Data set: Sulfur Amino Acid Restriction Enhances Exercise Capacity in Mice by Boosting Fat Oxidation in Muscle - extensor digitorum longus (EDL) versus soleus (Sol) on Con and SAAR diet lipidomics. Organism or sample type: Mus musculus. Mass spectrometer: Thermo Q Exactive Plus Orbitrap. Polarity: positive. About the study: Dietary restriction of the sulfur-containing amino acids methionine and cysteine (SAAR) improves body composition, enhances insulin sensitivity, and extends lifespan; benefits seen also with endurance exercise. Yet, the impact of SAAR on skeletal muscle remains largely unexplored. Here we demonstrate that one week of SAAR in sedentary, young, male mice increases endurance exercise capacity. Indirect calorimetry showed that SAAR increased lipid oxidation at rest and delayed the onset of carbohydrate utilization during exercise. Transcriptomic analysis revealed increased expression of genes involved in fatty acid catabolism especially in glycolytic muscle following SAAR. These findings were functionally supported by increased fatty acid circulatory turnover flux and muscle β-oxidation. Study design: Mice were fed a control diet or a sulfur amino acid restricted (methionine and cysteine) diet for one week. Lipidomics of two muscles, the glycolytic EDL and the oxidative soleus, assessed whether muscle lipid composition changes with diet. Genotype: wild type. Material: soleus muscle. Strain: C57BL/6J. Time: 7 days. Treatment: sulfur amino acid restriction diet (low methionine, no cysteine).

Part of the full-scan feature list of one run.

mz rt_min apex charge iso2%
829.678 15.47 3.4e5 1 -
565.436 15.50 2.5e6 1 7
884.613 15.50 8.4e5 1 -
738.585 15.50 7.8e5 1 -
755.576 15.50 7.3e5 - -
730.575 15.50 6.9e5 1 -
563.227 15.50 5.1e5 - -
285.242 15.50 5.1e5 - -
665.654 15.52 2.8e6 1 -
746.604 15.52 2.3e6 1 -
531.407 15.52 2.2e6 - -
392.286 15.52 1.2e6 - -
588.532 15.52 1.2e6 1 -
479.482 15.52 1.2e6 1 -
716.558 15.52 1.1e6 1 -
942.738 15.52 6.5e5 1 -
496.508 15.52 6.3e5 1 -
264.268 15.52 6.0e5 - -
714.556 15.52 6.0e5 1 -
653.655 15.52 5.6e5 1 -
804.624 15.52 4.8e5 1 -
699.602 15.52 4.6e5 1 -
809.587 15.52 4.0e5 - -
734.613 15.52 3.9e5 - -
519.440 15.52 3.3e5 - -
486.394 15.52 3.2e5 - -
258.279 15.52 3.2e5 - -
772.728 15.54 2.2e6 1 16
800.722 15.54 2.0e6 1 -
657.592 15.54 1.8e6 - -
658.624 15.54 1.7e6 1 -
774.708 15.54 1.6e6 1 -
641.597 15.54 1.6e6 1 -
759.671 15.54 1.4e6 1 -
802.739 15.54 1.4e6 1 19
523.472 15.54 1.4e6 1 -
358.200 15.54 1.2e6 1 -
746.676 15.54 1.2e6 1 -
537.878 15.54 1.1e6 1 -
683.607 15.54 1.1e6 1 -
784.728 15.54 9.8e5 1 -
758.712 15.54 8.9e5 1 -
597.936 15.54 8.6e5 - -
728.702 15.54 7.6e5 1 -
786.744 15.54 7.4e5 1 -
702.648 15.54 7.1e5 - -
478.316 15.54 6.8e5 - -
432.346 15.54 6.4e5 - -
596.524 15.54 6.2e5 1 -
730.681 15.54 6.1e5 1 -
768.755 15.54 5.7e5 1 -
394.221 15.54 5.7e5 - -
874.309 15.54 5.5e5 1 -
463.378 15.54 5.5e5 - -
798.636 15.54 5.3e5 - -
743.677 15.54 4.9e5 1 -
478.389 15.54 4.6e5 1 59
436.268 15.54 4.4e5 - -
866.654 15.54 4.3e5 - -
783.671 15.54 4.3e5 - -
536.467 15.54 4.1e5 - -
797.686 15.54 4.1e5 1 -
714.657 15.54 4.1e5 - -
697.365 15.54 3.6e5 - -
490.388 15.54 3.6e5 - -
818.733 15.54 3.3e5 1 -
658.540 15.57 1.2e6 1 -
946.769 15.57 1.1e6 1 20
501.322 15.57 9.8e5 1 -
337.273 15.57 8.6e5 - -
938.761 15.57 7.1e5 1 21
818.566 15.57 6.7e5 1 -
667.612 15.57 6.5e5 - -
376.211 15.57 6.1e5 1 -
888.646 15.57 6.0e5 1 -
967.720 15.57 5.5e5 1 -
729.649 15.57 5.4e5 - -
384.325 15.57 4.3e5 - -
666.600 15.57 3.8e5 - -
708.576 15.57 3.3e5 - -
742.718 15.57 3.3e5 - -
800.555 15.59 1.8e6 1 -
639.495 15.59 1.6e6 1 -
617.513 15.59 1.0e6 1 -
732.554 15.59 6.3e5 1 -
668.616 15.59 5.1e5 - -
784.582 15.59 4.8e5 - -
599.502 15.59 4.8e5 - -
804.589 15.59 4.8e5 - -
532.439 15.61 2.2e6 1 -
808.664 15.61 1.9e6 1 -
865.649 15.61 1.6e6 - -
515.412 15.61 1.4e6 - -
804.567 15.61 1.1e6 - -
589.479 15.61 5.1e5 - -
808.562 15.64 2.4e6 1 19
754.572 15.64 2.3e6 - -
775.544 15.64 1.1e6 - -
779.555 15.64 1.0e6 - -
795.550 15.64 9.9e5 - -
